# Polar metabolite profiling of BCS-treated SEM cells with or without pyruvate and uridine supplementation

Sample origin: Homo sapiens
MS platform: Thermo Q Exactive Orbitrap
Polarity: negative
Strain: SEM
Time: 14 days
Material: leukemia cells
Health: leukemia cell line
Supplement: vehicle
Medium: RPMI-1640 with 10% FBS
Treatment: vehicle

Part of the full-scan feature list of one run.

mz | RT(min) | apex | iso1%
143.035 | 7.33 | 7.0e4 | -
573.015 | 7.33 | 6.4e4 | -
379.978 | 7.35 | 2.5e5 | -
507.034 | 7.35 | 6.1e4 | -
120.070 | 7.36 | 9.1e5 | -
405.028 | 7.36 | 4.5e5 | -
367.006 | 7.36 | 2.0e5 | 24
158.127 | 7.36 | 1.2e5 | -
228.996 | 7.36 | 1.1e5 | -
525.045 | 7.36 | 8.6e4 | -
608.975 | 7.36 | 8.2e4 | -
208.986 | 7.36 | 7.0e4 | -
421.002 | 7.36 | 6.8e4 | -
355.001 | 7.36 | 6.4e4 | -
135.045 | 7.36 | 6.3e4 | -
98.025 | 7.38 | 1.3e5 | -
343.029 | 7.38 | 1.2e5 | -
129.014 | 7.38 | 1.2e5 | -
335.043 | 7.38 | 1.0e5 | -
207.015 | 7.38 | 7.0e4 | -
228.205 | 7.38 | 6.0e4 | -
183.103 | 7.38 | 5.9e4 | -
371.974 | 7.38 | 5.9e4 | -
410.046 | 7.40 | 1.9e5 | -
115.076 | 7.41 | 7.4e5 | 7
87.045 | 7.41 | 3.2e5 | -
265.056 | 7.41 | 2.3e5 | -
164.989 | 7.41 | 1.8e5 | -
303.035 | 7.41 | 1.7e5 | -
372.971 | 7.41 | 1.6e5 | -
183.988 | 7.41 | 1.6e5 | -
215.020 | 7.41 | 1.2e5 | -
122.033 | 7.41 | 7.1e4 | -
183.012 | 7.41 | 6.8e4 | -
462.077 | 7.43 | 1.3e5 | 27
170.008 | 7.43 | 2.3e5 | -
151.061 | 7.43 | 2.1e5 | -
460.077 | 7.43 | 1.8e5 | -
162.041 | 7.43 | 1.7e5 | -
197.996 | 7.43 | 1.4e5 | -
153.019 | 7.43 | 1.1e5 | -
139.005 | 7.43 | 9.9e4 | -
281.028 | 7.43 | 8.5e4 | -
303.044 | 7.43 | 7.5e4 | -
335.038 | 7.43 | 7.3e4 | -
103.040 | 7.43 | 6.6e4 | -
155.071 | 7.43 | 5.9e4 | -
356.999 | 7.45 | 1.1e5 | -
157.123 | 7.46 | 1.2e6 | -
171.030 | 7.46 | 8.5e5 | 6
461.074 | 7.46 | 7.9e5 | -
112.988 | 7.46 | 7.0e5 | -
101.061 | 7.46 | 3.0e5 | -
182.999 | 7.46 | 1.0e5 | -
210.034 | 7.46 | 9.2e4 | -
158.003 | 7.46 | 8.2e4 | -
469.083 | 7.46 | 7.9e4 | -
135.971 | 7.46 | 7.0e4 | -
141.092 | 7.46 | 6.3e4 | -
287.058 | 7.46 | 6.3e4 | -
155.108 | 7.46 | 5.9e4 | -
531.116 | 7.48 | 6.0e4 | -
297.047 | 7.48 | 2.1e5 | -
549.986 | 7.48 | 1.2e5 | 30
487.094 | 7.48 | 1.1e5 | -
123.015 | 7.51 | 9.2e5 | 8
124.022 | 7.51 | 5.1e5 | -
129.092 | 7.51 | 3.6e5 | -
229.986 | 7.51 | 3.0e5 | 10
93.034 | 7.51 | 2.6e5 | -
143.071 | 7.51 | 2.1e5 | -
113.061 | 7.51 | 1.7e5 | -
239.060 | 7.51 | 1.6e5 | -
407.047 | 7.51 | 1.6e5 | -
304.036 | 7.51 | 1.6e5 | -
250.144 | 7.51 | 1.4e5 | -
254.015 | 7.51 | 1.4e5 | -
453.088 | 7.51 | 1.4e5 | -
118.041 | 7.51 | 1.3e5 | -
355.052 | 7.51 | 1.3e5 | -
159.066 | 7.51 | 1.3e5 | -
321.001 | 7.51 | 1.2e5 | -
416.946 | 7.51 | 1.2e5 | -
100.985 | 7.51 | 1.1e5 | -
313.003 | 7.51 | 1.1e5 | -
440.086 | 7.51 | 1.1e5 | -
127.076 | 7.51 | 1.0e5 | -
387.017 | 7.51 | 1.0e5 | -
332.063 | 7.51 | 1.0e5 | -
441.050 | 7.51 | 1.0e5 | -
276.016 | 7.51 | 9.8e4 | -
277.181 | 7.51 | 9.7e4 | -
454.092 | 7.51 | 8.4e4 | -
96.009 | 7.51 | 8.4e4 | -
349.058 | 7.51 | 7.8e4 | -
233.048 | 7.51 | 7.6e4 | -
149.009 | 7.51 | 6.6e4 | -
586.993 | 7.53 | 2.6e5 | -
260.992 | 7.53 | 2.5e5 | -
625.951 | 7.53 | 1.2e5 | -
276.987 | 7.53 | 1.0e5 | -
398.960 | 7.53 | 9.4e4 | -
273.976 | 7.53 | 8.4e4 | -
584.976 | 7.53 | 6.9e4 | -
143.108 | 7.53 | 8.9e5 | 17
305.032 | 7.53 | 4.0e5 | -
479.084 | 7.53 | 3.3e5 | 20
127.999 | 7.53 | 3.3e5 | -
476.085 | 7.53 | 1.6e5 | -
323.043 | 7.53 | 1.5e5 | -
219.032 | 7.53 | 1.3e5 | -
113.024 | 7.53 | 1.3e5 | -
375.074 | 7.53 | 9.3e4 | -
320.043 | 7.53 | 7.2e4 | -
406.044 | 7.55 | 5.7e5 | -
405.048 | 7.56 | 2.0e5 | -
158.127 | 7.56 | 1.3e5 | -
169.000 | 7.56 | 1.3e5 | -
235.170 | 7.56 | 8.7e4 | -
100.988 | 7.56 | 7.5e4 | -
219.015 | 7.56 | 7.1e4 | -
220.179 | 7.58 | 4.3e5 | -
347.026 | 7.58 | 2.7e5 | 15
151.040 | 7.58 | 2.4e5 | -
189.091 | 7.58 | 1.9e5 | -
149.045 | 7.58 | 1.0e5 | -
212.075 | 7.58 | 7.8e4 | -
134.046 | 7.58 | 7.2e4 | -
122.033 | 7.58 | 6.2e4 | -
206.031 | 7.61 | 1.2e6 | 6
76.970 | 7.61 | 3.0e5 | -
199.098 | 7.61 | 7.6e4 | -
157.051 | 7.61 | 7.4e4 | -
185.118 | 7.61 | 7.3e4 | -
163.113 | 7.61 | 7.0e4 | -
169.098 | 7.61 | 6.3e4 | -
103.040 | 7.61 | 5.9e4 | -
145.014 | 7.63 | 8.2e5 | -
425.057 | 7.63 | 1.9e5 | -
291.008 | 7.63 | 1.4e5 | 18
170.993 | 7.63 | 1.2e5 | -
148.994 | 7.63 | 8.0e4 | -
201.981 | 7.63 | 7.6e4 | -
209.003 | 7.63 | 6.9e4 | -
168.984 | 7.63 | 6.8e4 | -
229.959 | 7.63 | 6.3e4 | -
139.005 | 7.63 | 6.1e4 | -
424.054 | 7.66 | 2.5e5 | -
332.062 | 7.66 | 1.6e5 | -
784.154 | 7.66 | 1.6e5 | 35
398.058 | 7.66 | 1.1e5 | -
144.030 | 7.66 | 1.0e5 | -
191.029 | 7.66 | 8.0e4 | -
228.013 | 7.66 | 7.8e4 | -
129.024 | 7.66 | 6.4e4 | -
220.147 | 7.66 | 6.2e4 | -
330.047 | 7.68 | 1.2e5 | -
166.054 | 7.68 | 3.5e5 | -
162.041 | 7.68 | 2.5e5 | -
390.982 | 7.68 | 1.3e5 | -
185.112 | 7.68 | 1.2e5 | -
197.977 | 7.68 | 1.2e5 | -
191.011 | 7.68 | 7.9e4 | -
118.998 | 7.68 | 6.5e4 | -
141.092 | 7.68 | 6.4e4 | -
409.062 | 7.68 | 6.1e4 | -
106.996 | 7.71 | 2.3e5 | -
95.980 | 7.71 | 1.6e5 | -
185.082 | 7.71 | 1.2e5 | -
172.958 | 7.71 | 8.4e4 | -
381.031 | 7.73 | 3.7e5 | -
408.046 | 7.73 | 3.5e5 | -
422.004 | 7.73 | 2.1e5 | 17
193.072 | 7.73 | 1.6e5 | -
205.160 | 7.73 | 1.3e5 | -
426.057 | 7.73 | 1.2e5 | -
505.064 | 7.73 | 9.5e4 | -
152.981 | 7.73 | 8.7e4 | -
149.034 | 7.73 | 7.4e4 | -
163.061 | 7.73 | 6.2e4 | -
323.062 | 7.75 | 2.7e5 | -
407.063 | 7.76 | 1.5e5 | -
151.994 | 7.76 | 1.1e5 | -
425.073 | 7.76 | 9.1e4 | -
408.059 | 7.78 | 6.0e5 | 10
259.046 | 7.78 | 1.6e5 | -
197.994 | 7.78 | 1.2e5 | -
135.971 | 7.78 | 1.1e5 | -
200.986 | 7.78 | 8.6e4 | -
143.035 | 7.78 | 7.7e4 | -
342.045 | 7.80 | 6.6e4 | -
135.945 | 7.81 | 8.4e4 | -
189.052 | 7.81 | 6.5e4 | -
151.997 | 7.81 | 6.0e4 | -
427.053 | 7.83 | 3.8e5 | -
426.070 | 7.83 | 2.6e5 | -
423.039 | 7.83 | 1.5e5 | -
325.998 | 7.83 | 1.0e5 | -
523.074 | 7.83 | 8.5e4 | -
319.987 | 7.83 | 8.1e4 | -
130.998 | 7.83 | 7.4e4 | -
127.040 | 7.83 | 6.6e4 | -
379.015 | 7.83 | 6.6e4 | -
382.063 | 7.85 | 2.6e5 | -
364.052 | 7.85 | 1.8e5 | -
403.061 | 7.86 | 1.8e5 | -
201.040 | 7.86 | 1.4e5 | -
404.044 | 7.86 | 1.2e5 | -
197.977 | 7.86 | 1.2e5 | -
249.149 | 7.86 | 1.1e5 | -
80.917 | 7.86 | 1.1e5 | -
243.051 | 7.86 | 1.1e5 | -
578.931 | 7.86 | 1.1e5 | -
419.988 | 7.86 | 1.0e5 | -
402.061 | 7.86 | 9.2e4 | -
399.041 | 7.86 | 9.0e4 | -
386.035 | 7.86 | 6.7e4 | -
135.045 | 7.86 | 6.5e4 | -
270.946 | 7.88 | 8.2e5 | -
341.975 | 7.88 | 1.6e5 | -
366.996 | 7.88 | 1.5e5 | -
397.080 | 7.88 | 8.2e4 | -
143.108 | 7.89 | 9.1e5 | -
272.944 | 7.89 | 8.3e5 | 8
112.988 | 7.89 | 6.6e5 | -
74.991 | 7.89 | 1.3e5 | -
563.949 | 7.89 | 1.2e5 | -
78.919 | 7.89 | 1.0e5 | -
367.989 | 7.89 | 8.0e4 | -
183.103 | 7.89 | 7.1e4 | -
191.011 | 7.89 | 6.7e4 | -
80.965 | 7.91 | 7.8e5 | -
191.039 | 7.91 | 2.2e5 | -
131.018 | 7.91 | 1.3e5 | -
199.991 | 7.91 | 1.3e5 | -
96.977 | 7.91 | 1.1e5 | -
155.071 | 7.91 | 8.1e4 | -
100.987 | 7.91 | 7.4e4 | -
84.009 | 7.91 | 7.3e4 | -
365.993 | 7.94 | 1.1e6 | -
138.986 | 7.94 | 6.2e5 | -
229.986 | 7.94 | 4.2e5 | -
350.975 | 7.94 | 2.3e5 | -
274.000 | 7.94 | 2.2e5 | 25
586.993 | 7.94 | 2.0e5 | -
197.978 | 7.94 | 1.2e5 | -
321.001 | 7.94 | 1.2e5 | -
416.947 | 7.94 | 1.1e5 | -
295.885 | 7.94 | 1.0e5 | -
584.976 | 7.94 | 8.7e4 | -
131.023 | 7.94 | 8.3e4 | -
351.074 | 7.96 | 1.2e5 | -
91.022 | 7.96 | 1.3e6 | -
171.139 | 7.96 | 4.8e5 | -
179.056 | 7.96 | 1.2e5 | -
86.025 | 7.96 | 1.1e5 | -
200.174 | 7.96 | 7.7e4 | -
297.883 | 7.96 | 7.1e4 | -
234.158 | 7.96 | 6.6e4 | -
198.986 | 7.99 | 1.2e5 | -
247.994 | 7.99 | 1.1e5 | -
261.149 | 7.99 | 9.0e4 | -
92.022 | 7.99 | 7.2e4 | -
216.032 | 7.99 | 6.6e4 | -
116.983 | 8.01 | 1.6e5 | -
477.069 | 8.01 | 1.5e5 | -
331.049 | 8.01 | 6.7e4 | -
287.052 | 8.03 | 6.9e5 | -
71.014 | 8.04 | 3.7e5 | -
111.020 | 8.04 | 2.3e5 | -
223.028 | 8.04 | 1.2e5 | -
207.015 | 8.04 | 1.0e5 | -
249.170 | 8.04 | 6.7e4 | -
327.047 | 8.04 | 6.5e4 | -
132.868 | 8.04 | 6.3e4 | -
362.040 | 8.06 | 1.0e6 | -
380.052 | 8.06 | 6.2e5 | -
380.065 | 8.06 | 5.4e5 | 16
378.049 | 8.06 | 4.2e5 | -
362.053 | 8.06 | 3.6e5 | -
419.068 | 8.06 | 1.9e5 | -
379.033 | 8.06 | 1.7e5 | -
353.009 | 8.06 | 1.5e5 | 20
163.016 | 8.06 | 1.4e5 | -
393.049 | 8.06 | 1.4e5 | -
377.053 | 8.06 | 1.4e5 | -
397.007 | 8.06 | 1.3e5 | -
130.981 | 8.06 | 8.6e4 | -
288.055 | 8.06 | 8.3e4 | -
395.064 | 8.06 | 7.2e4 | -
433.080 | 8.06 | 6.8e4 | -
160.991 | 8.09 | 7.1e5 | -
133.014 | 8.09 | 1.5e5 | -
258.023 | 8.09 | 1.3e5 | 22
175.013 | 8.09 | 1.1e5 | -
262.018 | 8.09 | 6.8e4 | -
396.971 | 8.09 | 6.2e4 | -
349.014 | 8.11 | 4.8e5 | 19
376.050 | 8.11 | 1.1e5 | -
195.051 | 8.11 | 3.6e5 | -
257.041 | 8.11 | 2.2e5 | 4
266.998 | 8.11 | 2.1e5 | -
305.024 | 8.11 | 2.0e5 | -
345.027 | 8.11 | 1.7e5 | 19
395.044 | 8.11 | 1.2e5 | 26
290.056 | 8.11 | 1.0e5 | -
359.048 | 8.11 | 9.6e4 | -
131.071 | 8.11 | 8.0e4 | -
266.002 | 8.11 | 7.3e4 | -
149.045 | 8.11 | 7.0e4 | -
349.039 | 8.14 | 5.4e5 | -
167.021 | 8.14 | 3.0e5 | -
373.062 | 8.14 | 2.9e5 | 24
377.034 | 8.14 | 2.3e5 | -
353.036 | 8.14 | 2.2e5 | -
315.033 | 8.14 | 2.2e5 | -
201.052 | 8.14 | 2.0e5 | -
220.983 | 8.14 | 1.9e5 | -
105.008 | 8.14 | 1.5e5 | -
189.021 | 8.14 | 1.3e5 | -
365.013 | 8.14 | 1.1e5 | -
421.074 | 8.14 | 1.0e5 | -
103.000 | 8.14 | 8.7e4 | -
535.052 | 8.14 | 7.6e4 | -
187.061 | 8.14 | 7.4e4 | -
183.012 | 8.14 | 7.4e4 | -
365.054 | 8.16 | 5.1e5 | -
369.013 | 8.16 | 4.9e5 | 15
291.053 | 8.16 | 2.6e5 | 7
446.990 | 8.16 | 2.0e5 | 15
367.069 | 8.16 | 1.8e5 | 11
336.062 | 8.16 | 1.1e6 | -
136.033 | 8.16 | 9.2e5 | -
211.001 | 8.16 | 4.5e5 | -
197.808 | 8.16 | 4.0e5 | -
162.969 | 8.16 | 2.4e5 | -
200.020 | 8.16 | 1.6e5 | -
394.008 | 8.16 | 1.1e5 | -
418.995 | 8.16 | 1.0e5 | -
321.064 | 8.16 | 8.6e4 | -
371.029 | 8.16 | 7.1e4 | -
100.004 | 8.16 | 7.0e4 | -
515.034 | 8.16 | 6.4e4 | -
449.072 | 8.16 | 6.1e4 | -
329.073 | 8.19 | 2.7e5 | -
364.057 | 8.19 | 1.6e5 | -
134.987 | 8.19 | 1.6e5 | -
198.986 | 8.19 | 9.4e4 | -
351.056 | 8.19 | 7.7e4 | -
529.996 | 8.19 | 6.1e4 | -
561.988 | 8.19 | 6.0e4 | -
339.075 | 8.21 | 5.1e5 | 16
380.986 | 8.21 | 4.7e5 | 18
341.018 | 8.21 | 2.8e5 | 10
293.068 | 8.21 | 9.0e4 | -
356.055 | 8.21 | 6.4e5 | 23
263.058 | 8.21 | 4.7e5 | -
195.811 | 8.21 | 3.3e5 | -
357.068 | 8.21 | 3.3e5 | -
241.012 | 8.21 | 2.4e5 | -
199.805 | 8.21 | 2.0e5 | -
338.077 | 8.21 | 1.8e5 | -
173.082 | 8.21 | 1.5e5 | -
354.068 | 8.21 | 1.1e5 | -
371.066 | 8.21 | 8.4e4 | -
421.043 | 8.21 | 7.7e4 | -
143.035 | 8.21 | 7.3e4 | -
269.014 | 8.21 | 6.9e4 | -
338.973 | 8.21 | 6.9e4 | -
299.062 | 8.23 | 3.8e5 | -
507.011 | 8.23 | 7.8e4 | -
308.067 | 8.24 | 1.2e6 | -
213.981 | 8.24 | 6.8e5 | -
155.000 | 8.24 | 3.3e5 | -
383.064 | 8.24 | 2.4e5 | -
350.054 | 8.24 | 2.0e5 | -
101.004 | 8.24 | 1.1e5 | -
325.058 | 8.24 | 9.5e4 | -
589.030 | 8.24 | 7.3e4 | -
389.066 | 8.24 | 6.9e4 | -
323.998 | 8.24 | 6.3e4 | -
391.002 | 8.24 | 6.2e4 | -
313.023 | 8.26 | 1.5e5 | -
369.067 | 8.26 | 6.0e4 | -
364.991 | 8.26 | 1.3e6 | -
316.991 | 8.26 | 1.2e6 | 12
380.065 | 8.26 | 9.9e5 | 12
177.040 | 8.26 | 6.3e5 | -
352.069 | 8.26 | 3.8e5 | -
379.068 | 8.26 | 2.6e5 | -
342.980 | 8.26 | 2.4e5 | -
271.067 | 8.26 | 2.3e5 | -
239.003 | 8.26 | 1.6e5 | -
366.987 | 8.26 | 1.5e5 | -
161.026 | 8.26 | 1.3e5 | -
361.057 | 8.26 | 1.3e5 | -
354.056 | 8.26 | 1.1e5 | -
217.048 | 8.26 | 1.1e5 | -
326.073 | 8.26 | 1.1e5 | -
351.073 | 8.26 | 1.1e5 | -
